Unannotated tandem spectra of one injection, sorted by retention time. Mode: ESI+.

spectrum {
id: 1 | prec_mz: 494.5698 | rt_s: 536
#MZ	Rel. Int.
494.564	100
288.920	10
226.952	9
488.842	6
276.940	6
302.901	6
336.799	6
148.117	6
365.156	6
242.284	5
270.306	5
243.277	5
411.193	5
405.859	5
294.942	4
320.100	4
427.149	4
316.220	4
329.042	4
378.340	4
412.231	4
492.535	4
}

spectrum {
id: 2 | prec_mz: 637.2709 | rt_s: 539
#MZ	Rel. Int.
637.265	100
536.236	24
362.925	18
491.204	17
519.234	17
520.241	16
537.247	16
492.209	13
226.947	11
538.242	9
521.236	9
430.913	8
564.234	8
619.250	8
477.232	8
566.235	8
466.241	8
478.561	7
158.968	7
173.083	7
436.987	6
243.940	6
490.195	6
503.228	6
61.941	6
222.939	6
565.240	6
434.972	6
301.158	6
465.228	6
501.228	6
609.271	6
93.070	5
419.737	5
293.172	5
498.895	5
}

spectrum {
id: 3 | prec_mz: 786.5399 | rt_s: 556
#MZ	Rel. Int.
786.530	100
610.498	39
611.500	15
226.952	11
374.333	8
512.888	7
446.212	7
236.147	7
108.058	6
349.228	6
359.059	6
557.154	6
623.229	6
738.774	6
571.208	6
282.291	6
490.177	6
658.451	6
612.528	5
653.542	5
752.966	5
454.796	5
633.194	5
433.246	5
511.276	5
516.333	5
579.768	5
181.115	5
621.137	5
651.869	5
744.058	5
784.762	5
113.091	5
158.969	5
574.310	5
612.487	5
}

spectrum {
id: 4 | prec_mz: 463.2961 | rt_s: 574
#MZ	Rel. Int.
381.351	100
226.949	65
460.813	59
151.116	49
201.164	49
241.206	45
414.781	44
126.077	43
416.457	43
199.154	42
341.296	42
183.043	41
427.351	41
296.860	40
381.297	39
405.832	38
179.075	37
242.276	36
270.310	35
}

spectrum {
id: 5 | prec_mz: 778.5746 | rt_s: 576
#MZ	Rel. Int.
602.534	100
282.274	69
778.565	61
603.539	40
300.289	30
264.266	27
566.515	25
326.264	21
585.527	19
584.529	17
265.248	16
567.512	16
252.262	15
267.230	14
466.532	13
679.421	13
604.541	12
266.275	12
502.499	12
95.083	12
643.432	12
149.136	11
548.507	11
318.299	11
236.154	11
522.607	10
692.285	10
151.114	10
533.583	10
151.152	10
165.135	10
135.118	9
74.062	9
301.300	9
362.915	9
161.137	9
}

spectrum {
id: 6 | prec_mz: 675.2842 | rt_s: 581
#MZ	Rel. Int.
675.279	100
587.261	21
588.267	18
584.236	10
585.242	8
565.277	7
566.279	7
226.955	6
556.235	6
573.245	6
589.274	6
574.255	5
529.249	5
673.448	4
615.255	4
673.541	4
530.248	4
643.243	4
555.240	4
561.242	3
671.404	3
514.224	3
315.142	3
523.200	3
557.211	3
644.257	3
570.543	3
421.260	3
532.255	2
569.208	2
302.953	2
376.894	2
423.169	2
642.402	2
657.267	2
584.090	2
}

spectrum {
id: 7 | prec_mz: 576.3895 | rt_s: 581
#MZ	Rel. Int.
576.382	100
574.399	18
263.159	11
567.049	11
276.159	11
144.081	10
347.779	10
371.179	9
226.949	9
143.084	8
565.399	8
318.874	8
440.827	8
539.345	8
573.394	8
574.548	8
226.232	7
573.331	7
573.911	7
562.500	7
574.450	7
508.288	7
574.279	6
}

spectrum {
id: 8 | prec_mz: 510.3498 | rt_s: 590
#MZ	Rel. Int.
508.580	100
510.346	90
508.334	19
507.808	16
453.780	14
507.329	12
93.072	11
495.381	11
315.153	10
188.101	10
374.884	10
215.143	10
372.168	9
446.398	9
373.706	9
441.111	8
507.866	8
256.296	8
306.890	8
373.210	8
125.093	8
371.156	8
388.724	8
451.775	8
127.147	7
177.112	7
254.137	7
499.340	7
252.888	7
438.240	7
499.859	7
226.953	7
391.767	7
428.368	7
437.216	7
377.876	7
}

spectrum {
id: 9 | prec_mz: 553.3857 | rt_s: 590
#MZ	Rel. Int.
553.382	100
551.348	40
551.620	20
551.051	11
551.878	11
438.198	11
544.385	10
208.205	10
416.871	9
226.952	9
336.931	9
511.411	9
550.624	9
217.079	8
441.839	8
543.879	8
550.373	8
281.954	8
411.214	8
235.194	8
265.956	8
337.201	8
158.960	8
309.144	8
519.794	8
551.836	8
317.216	7
489.785	7
518.379	7
550.205	7
551.255	7
551.582	7
216.924	7
508.837	6
}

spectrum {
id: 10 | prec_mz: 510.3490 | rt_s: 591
#MZ	Rel. Int.
510.349	100
508.581	66
306.888	10
507.814	9
508.329	8
373.725	8
304.983	8
384.747	8
502.780	8
507.328	8
215.143	7
232.131	7
456.228	7
276.163	7
363.793	7
386.299	6
499.852	6
371.156	6
446.284	6
507.421	6
493.558	6
256.273	5
128.949	5
318.792	5
508.384	5
329.247	5
381.242	5
467.141	5
508.293	5
453.181	5
350.159	5
373.206	5
374.896	5
441.287	5
324.041	5
331.800	5
}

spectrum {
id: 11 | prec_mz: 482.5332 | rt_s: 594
#MZ	Rel. Int.
482.529	100
480.549	22
232.126	6
255.285	6
351.205	5
464.518	5
477.843	5
254.286	4
256.299	4
438.798	3
460.416	3
240.272	3
241.740	3
210.116	3
410.149	3
479.537	3
385.825	3
422.481	3
124.118	3
349.187	3
144.076	3
158.959	3
477.351	3
403.270	3
480.832	3
385.993	3
396.262	3
237.225	3
340.194	3
273.938	3
340.715	3
351.713	3
371.815	3
438.269	3
242.282	2
258.278	2
}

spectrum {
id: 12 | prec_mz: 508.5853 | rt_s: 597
#MZ	Rel. Int.
508.580	100
324.790	9
323.181	8
397.988	8
423.132	8
462.378	8
155.067	8
306.890	7
499.341	7
112.960	7
209.984	7
190.880	7
401.003	7
482.986	6
229.118	6
340.271	6
383.137	6
426.146	6
469.795	6
506.552	5
}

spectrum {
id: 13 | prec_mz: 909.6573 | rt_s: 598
#MZ	Rel. Int.
909.649	100
226.952	29
634.875	14
702.850	12
498.898	11
634.914	9
106.950	8
341.348	8
371.167	8
771.539	7
386.870	7
513.281	7
673.893	7
820.275	7
158.963	7
229.193	7
265.973	7
772.651	7
362.886	7
637.891	7
466.827	6
718.357	6
253.243	6
710.739	6
753.874	6
792.571	6
280.902	6
508.594	6
660.747	6
226.984	6
514.766	6
522.648	6
523.618	6
410.375	6
556.855	6
839.590	6
}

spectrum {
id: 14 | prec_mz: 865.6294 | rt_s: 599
#MZ	Rel. Int.
865.622	100
226.945	11
333.255	9
728.801	9
299.124	8
302.212	8
320.875	8
392.791	8
532.136	8
158.960	7
227.944	7
326.891	7
467.360	7
263.117	7
541.802	7
418.807	7
422.923	7
335.118	7
598.896	7
664.768	7
731.156	7
323.049	6
370.240	6
862.470	6
251.314	6
307.868	6
434.880	6
592.189	6
703.261	6
850.779	6
306.894	6
523.593	6
592.802	6
843.579	6
851.993	6
153.085	6
}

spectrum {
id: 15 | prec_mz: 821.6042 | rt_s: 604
#MZ	Rel. Int.
226.951	100
819.549	59
415.198	49
312.878	40
238.920	39
362.920	38
329.960	37
217.070	37
374.949	36
819.635	36
158.965	35
436.354	35
518.275	35
817.642	35
670.692	34
797.783	34
618.744	33
687.704	33
184.070	32
524.988	32
665.923	32
702.839	32
290.153	31
494.551	31
802.456	31
430.913	30
696.348	30
818.545	30
731.533	29
754.749	29
785.582	29
774.293	28
779.402	28
819.479	21
}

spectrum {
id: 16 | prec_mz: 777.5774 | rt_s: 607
#MZ	Rel. Int.
777.571	100
226.951	22
362.931	11
689.496	9
326.301	7
371.946	7
302.295	6
331.223	6
388.225	6
612.931	6
494.575	6
197.114	6
502.498	6
537.359	6
583.349	6
307.156	6
402.918	6
229.956	6
243.141	6
624.823	6
642.422	6
773.070	6
484.811	6
775.447	6
391.188	5
512.731	5
150.061	5
288.917	5
437.881	5
450.731	5
578.839	5
178.867	5
553.698	5
740.490	5
775.534	5
775.581	5
}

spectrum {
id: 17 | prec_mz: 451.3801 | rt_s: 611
#MZ	Rel. Int.
451.375	100
413.271	25
414.267	17
449.278	13
353.781	8
251.122	8
202.969	7
216.921	7
394.209	7
360.736	7
382.849	7
386.667	7
228.235	6
370.141	6
361.205	6
381.304	6
448.756	6
171.010	6
59.955	6
226.951	6
348.418	6
419.754	6
266.850	6
422.028	6
324.790	5
371.288	5
}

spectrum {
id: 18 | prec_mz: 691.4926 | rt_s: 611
#MZ	Rel. Int.
691.486	100
435.279	29
689.516	22
673.472	22
604.449	16
586.462	13
674.478	13
655.452	10
403.314	10
688.921	9
417.260	9
418.288	9
510.499	9
264.158	9
424.509	9
488.773	9
646.298	9
605.456	8
373.275	8
315.164	8
566.273	8
656.431	8
362.932	8
109.078	7
385.173	7
632.529	7
298.268	7
495.466	7
128.030	7
253.230	7
348.253	7
451.378	7
525.272	7
675.392	7
675.492	7
311.303	7
}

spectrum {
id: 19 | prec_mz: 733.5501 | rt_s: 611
#MZ	Rel. Int.
733.543	100
226.951	30
731.525	10
457.257	10
430.924	9
371.160	8
572.885	8
158.969	8
364.929	8
186.887	7
300.161	7
370.267	7
481.549	7
505.354	7
450.850	7
525.838	7
147.080	7
556.902	7
697.479	7
451.251	6
306.888	6
647.194	6
584.403	6
327.940	6
351.194	6
429.267	6
305.164	6
620.603	6
664.440	6
452.190	5
482.532	5
585.082	5
305.234	5
361.231	5
671.430	5
686.401	5
}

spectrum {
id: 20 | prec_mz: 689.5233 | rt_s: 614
#MZ	Rel. Int.
689.515	100
158.962	10
687.397	10
604.454	8
418.257	7
673.468	7
324.735	7
304.156	7
421.274	7
434.862	7
586.442	7
348.250	6
216.922	6
336.925	6
685.427	6
567.271	6
243.169	6
435.285	6
346.799	6
653.489	6
420.882	6
503.323	6
222.193	5
635.504	5
145.059	5
417.907	5
484.876	5
603.937	5
643.986	5
309.259	5
416.241	5
546.862	5
618.733	5
469.849	5
580.362	5
633.498	5
}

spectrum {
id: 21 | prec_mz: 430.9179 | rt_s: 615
#MZ	Rel. Int.
226.952	100
429.283	23
158.964	22
429.316	20
227.952	12
311.283	12
369.137	10
389.002	9
248.953	8
305.143	8
109.105	8
235.130	8
376.191	8
393.754	8
241.013	7
226.767	7
317.216	7
296.157	7
320.856	7
398.229	7
107.963	7
402.294	7
327.272	7
158.082	6
413.306	6
184.892	6
428.280	6
228.949	6
346.147	6
192.934	6
253.116	6
429.243	6
223.135	6
429.162	5
252.871	5
362.927	5
}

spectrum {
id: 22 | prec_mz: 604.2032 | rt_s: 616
#MZ	Rel. Int.
604.197	100
489.158	52
490.163	33
491.155	32
493.145	10
601.345	9
492.164	8
226.951	8
601.841	7
175.967	7
462.140	7
488.117	7
490.115	7
570.367	6
576.157	6
448.654	5
577.356	5
404.938	5
447.142	5
388.194	5
430.921	5
243.946	5
476.852	5
477.169	5
579.207	5
158.965	5
183.051	5
255.166	5
436.338	5
563.071	5
420.238	5
176.065	5
503.172	5
503.815	5
587.500	5
601.229	5
}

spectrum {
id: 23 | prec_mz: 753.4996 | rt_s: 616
#MZ	Rel. Int.
753.490	100
749.563	10
709.510	8
751.527	8
751.416	7
158.972	7
413.299	7
226.951	6
272.205	6
100.076	6
444.847	6
716.145	6
499.314	6
673.448	6
362.923	6
709.370	6
265.963	5
722.572	5
711.389	5
417.298	5
621.907	5
319.073	5
341.285	5
710.493	5
348.109	5
416.879	5
447.921	5
558.372	5
337.187	5
365.137	5
372.134	5
584.258	5
633.244	5
750.527	5
}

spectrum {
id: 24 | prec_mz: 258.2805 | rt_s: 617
#MZ	Rel. Int.
256.266	100
139.073	56
256.184	55
225.096	41
256.297	28
}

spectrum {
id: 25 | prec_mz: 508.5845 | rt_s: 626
#MZ	Rel. Int.
508.583	100
306.890	14
374.881	11
506.580	10
184.887	9
268.292	8
252.876	6
135.109	6
506.352	6
446.756	6
270.309	6
224.866	6
247.164	5
343.097	5
257.301	5
284.332	5
308.889	5
371.172	5
226.950	5
284.849	5
218.057	5
265.969	5
270.978	5
506.383	5
505.339	5
}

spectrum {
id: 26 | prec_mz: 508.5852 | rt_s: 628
#MZ	Rel. Int.
508.581	100
506.558	8
306.895	8
505.322	6
441.295	6
254.137	6
266.996	5
271.326	4
226.951	4
465.263	4
158.961	4
437.232	4
211.015	4
256.299	4
270.317	4
284.338	4
375.193	4
348.793	4
475.801	4
484.751	4
377.227	4
491.531	4
283.162	4
463.800	4
341.840	4
372.173	4
439.145	4
114.056	3
381.806	3
481.806	3
371.159	3
}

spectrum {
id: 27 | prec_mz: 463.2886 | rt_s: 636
#MZ	Rel. Int.
226.952	100
429.241	83
461.251	77
460.249	56
265.969	51
286.321	48
205.084	47
181.943	43
158.964	41
153.930	40
355.174	40
242.911	39
344.905	38
460.813	38
329.895	37
184.073	36
324.926	35
396.207	35
205.118	34
270.971	34
393.209	34
461.352	34
419.315	30
}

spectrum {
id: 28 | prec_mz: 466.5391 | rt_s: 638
#MZ	Rel. Int.
466.536	100
464.537	19
463.769	18
463.294	11
445.427	11
464.274	11
275.154	10
173.083	9
401.098	9
331.020	8
451.441	8
284.197	8
90.974	8
450.760	8
268.311	8
381.152	8
385.270	8
420.312	7
427.285	7
252.875	7
311.700	7
359.198	7
}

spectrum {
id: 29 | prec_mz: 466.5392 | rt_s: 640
#MZ	Rel. Int.
463.284	100
463.773	69
226.942	67
433.245	51
451.363	47
183.159	44
463.320	42
265.972	41
255.295	39
227.962	38
375.195	37
464.776	37
464.265	36
326.265	35
427.276	35
464.302	35
288.152	34
400.998	33
424.126	33
285.103	32
301.171	32
107.971	31
284.183	31
}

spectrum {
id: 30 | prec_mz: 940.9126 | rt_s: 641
#MZ	Rel. Int.
522.597	100
523.599	51
226.948	34
524.602	12
634.874	12
770.832	11
362.926	11
520.573	8
227.943	7
851.770	7
796.568	6
517.205	6
537.921	6
871.415	6
485.990	6
498.899	6
420.825	6
855.532	6
898.196	6
380.180	6
390.860	6
824.729	6
507.277	6
430.906	6
524.814	6
527.631	6
332.934	5
583.862	5
679.408	5
808.952	5
938.671	5
401.855	5
422.832	5
462.882	5
597.828	5
779.072	5
}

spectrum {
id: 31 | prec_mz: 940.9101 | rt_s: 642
#MZ	Rel. Int.
522.595	100
523.599	40
226.950	10
362.926	9
430.917	8
400.811	7
227.954	7
498.906	7
566.881	7
702.862	7
402.854	6
98.964	6
447.910	6
524.600	6
124.897	6
522.096	6
444.331	6
522.663	5
634.863	5
469.923	5
863.369	5
470.924	5
874.769	5
425.222	5
770.834	5
247.239	5
520.588	5
556.370	5
621.370	5
291.963	5
357.864	5
378.004	5
573.403	5
665.902	5
669.172	5
165.163	5
}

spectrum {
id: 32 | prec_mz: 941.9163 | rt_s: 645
#MZ	Rel. Int.
522.594	100
226.949	51
523.602	39
525.607	15
524.585	14
634.878	12
430.915	12
838.937	11
821.830	11
422.996	10
521.106	10
521.292	10
706.034	10
242.925	10
247.220	10
497.385	10
566.890	10
939.667	10
158.962	10
402.794	9
462.780	9
266.960	9
301.213	9
654.936	9
739.818	9
922.983	9
294.938	9
441.297	9
520.515	9
605.195	9
772.583	9
184.887	9
697.708	9
318.870	8
352.306	8
484.268	8
}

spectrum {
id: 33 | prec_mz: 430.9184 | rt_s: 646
#MZ	Rel. Int.
226.949	100
158.965	16
428.260	12
362.925	10
312.290	9
227.951	9
228.955	7
428.222	7
126.157	6
184.886	6
320.862	6
182.889	6
295.089	6
238.791	5
294.933	5
345.159	5
363.940	5
429.324	5
141.983	5
429.164	4
429.260	4
428.294	3
}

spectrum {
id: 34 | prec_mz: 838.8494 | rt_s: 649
#MZ	Rel. Int.
226.951	100
702.859	29
634.877	24
430.913	23
566.885	23
362.926	20
498.902	16
363.923	12
431.905	11
386.228	9
605.912	9
836.493	9
838.841	9
141.167	8
699.797	8
364.232	8
650.335	8
752.545	8
294.949	8
294.925	7
345.100	7
550.616	7
703.498	7
191.009	7
216.930	7
835.581	7
630.072	7
778.413	7
444.301	7
220.937	7
263.127	7
378.941	7
770.851	7
116.069	7
158.964	7
265.961	7
}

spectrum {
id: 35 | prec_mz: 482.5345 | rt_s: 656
#MZ	Rel. Int.
480.548	100
482.528	100
254.282	17
441.300	13
465.518	7
464.516	6
242.279	6
442.304	5
282.316	5
270.313	5
140.140	4
480.246	4
258.270	4
443.308	4
415.161	4
480.329	4
480.433	4
441.072	4
249.852	4
126.132	4
286.318	4
375.187	4
226.258	4
256.317	4
158.966	3
446.792	3
217.099	3
228.271	3
456.392	3
318.276	3
324.366	3
275.279	3
479.322	3
339.364	3
378.309	3
351.149	3
}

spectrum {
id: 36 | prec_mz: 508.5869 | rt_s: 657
#MZ	Rel. Int.
508.581	100
441.302	15
475.302	7
506.566	6
506.312	6
373.210	5
357.150	5
256.295	5
174.960	5
381.208	5
284.342	5
388.838	5
505.340	5
459.213	5
406.234	5
142.944	5
165.125	5
322.345	4
395.222	4
451.518	4
242.286	4
451.806	4
458.740	4
437.250	4
257.272	4
439.141	4
453.783	4
227.960	4
306.891	4
447.008	4
226.950	4
232.228	4
371.157	4
506.357	4
460.233	4
136.048	4
}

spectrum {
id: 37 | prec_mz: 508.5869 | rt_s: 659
#MZ	Rel. Int.
508.581	100
506.572	9
441.312	7
505.308	7
415.788	6
505.524	6
428.212	5
303.144	5
322.324	5
370.961	5
184.914	5
226.957	4
505.262	4
269.951	4
137.132	4
302.180	4
419.831	4
489.808	4
226.250	4
412.192	4
158.964	4
361.791	4
442.309	4
235.219	4
327.309	4
471.336	4
489.345	4
379.004	4
379.139	4
409.155	4
439.137	4
185.888	4
437.225	4
439.074	4
243.114	4
468.316	4
}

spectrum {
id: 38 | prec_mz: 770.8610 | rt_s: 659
#MZ	Rel. Int.
226.951	100
430.918	26
566.889	24
498.905	22
158.964	21
362.922	14
767.505	13
634.881	13
380.901	12
362.886	11
294.946	11
236.237	11
563.846	11
629.380	11
265.963	10
497.377	10
295.046	10
227.945	9
455.311	9
90.978	9
268.863	9
446.281	9
156.983	9
197.984	9
326.856	9
174.939	8
226.849	8
499.893	8
164.898	8
699.699	8
431.922	8
769.269	8
159.972	8
432.911	8
568.914	8
766.484	8
}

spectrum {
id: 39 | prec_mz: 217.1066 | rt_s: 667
#MZ	Rel. Int.
217.104	100
215.126	13
96.091	9
203.235	7
185.111	6
147.097	5
177.138	5
}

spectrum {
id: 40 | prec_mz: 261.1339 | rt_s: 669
#MZ	Rel. Int.
261.131	100
259.108	7
237.998	6
219.095	5
219.788	5
259.078	5
}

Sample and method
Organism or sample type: Cyanobacteria
Acquired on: maXis
Preparation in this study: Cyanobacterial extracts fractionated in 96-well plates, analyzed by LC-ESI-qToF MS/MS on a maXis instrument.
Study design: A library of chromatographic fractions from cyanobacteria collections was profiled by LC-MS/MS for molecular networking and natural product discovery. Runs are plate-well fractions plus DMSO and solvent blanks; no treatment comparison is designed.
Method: LC-ESI-qToF MS/MS, maXis
Dataset: Cyanobacteria
